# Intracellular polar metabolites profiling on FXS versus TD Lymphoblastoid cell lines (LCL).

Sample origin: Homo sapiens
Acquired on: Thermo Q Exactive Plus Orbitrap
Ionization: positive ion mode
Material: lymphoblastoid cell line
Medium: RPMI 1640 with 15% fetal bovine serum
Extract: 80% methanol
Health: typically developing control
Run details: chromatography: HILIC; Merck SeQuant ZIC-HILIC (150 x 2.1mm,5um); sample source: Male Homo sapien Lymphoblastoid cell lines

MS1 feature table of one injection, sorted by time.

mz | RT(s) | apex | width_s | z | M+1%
233.077 | 500 | 4.4e4 | 7 | - | -
87.092 | 502 | 3.4e5 | 63 | - | -
576.193 | 502 | 3.0e5 | 9 | 1 | 26
381.079 | 502 | 2.7e5 | 10 | 1 | 14
289.162 | 502 | 1.7e5 | 13 | - | -
295.113 | 502 | 8.0e4 | 10 | - | -
473.119 | 502 | 6.9e4 | 10 | - | -
131.082 | 502 | 6.4e4 | 14 | - | -
140.082 | 502 | 6.2e4 | 16 | - | -
151.035 | 502 | 6.1e4 | 13 | - | -
128.107 | 502 | 5.3e4 | 13 | - | -
345.127 | 502 | 5.2e4 | 7 | - | -
161.132 | 502 | 5.0e4 | 11 | - | -
196.057 | 502 | 4.9e4 | 7 | - | -
112.112 | 502 | 4.6e4 | 14 | - | -
166.123 | 502 | 3.6e4 | 6 | - | -
190.071 | 503 | 1.8e5 | 10 | - | -
177.025 | 503 | 1.4e5 | 9 | - | -
278.125 | 503 | 1.3e5 | 16 | - | -
72.045 | 503 | 8.5e4 | 23 | - | -
119.118 | 503 | 7.8e4 | 13 | - | -
211.169 | 503 | 7.4e4 | 16 | - | -
206.147 | 503 | 7.3e4 | 19 | - | -
178.059 | 503 | 7.0e4 | 6 | - | -
112.051 | 503 | 6.5e4 | 20 | - | -
204.134 | 503 | 4.6e4 | 9 | - | -
156.102 | 503 | 4.3e4 | 6 | - | -
455.075 | 503 | 4.1e4 | 7 | - | -
477.071 | 505 | 1.1e5 | 6 | - | -
317.095 | 505 | 1.0e5 | 10 | - | -
237.164 | 505 | 7.5e4 | 20 | - | -
141.113 | 505 | 5.7e4 | 13 | - | -
208.170 | 505 | 5.6e4 | 14 | - | -
218.211 | 505 | 5.5e4 | 10 | - | -
263.074 | 505 | 4.8e4 | 9 | - | -
166.086 | 505 | 4.1e4 | 11 | - | -
256.175 | 505 | 3.9e4 | 6 | - | -
103.956 | 505 | 3.8e4 | 13 | - | -
70.066 | 505 | 3.1e4 | 10 | - | -
244.165 | 506 | 1.2e5 | 20 | - | -
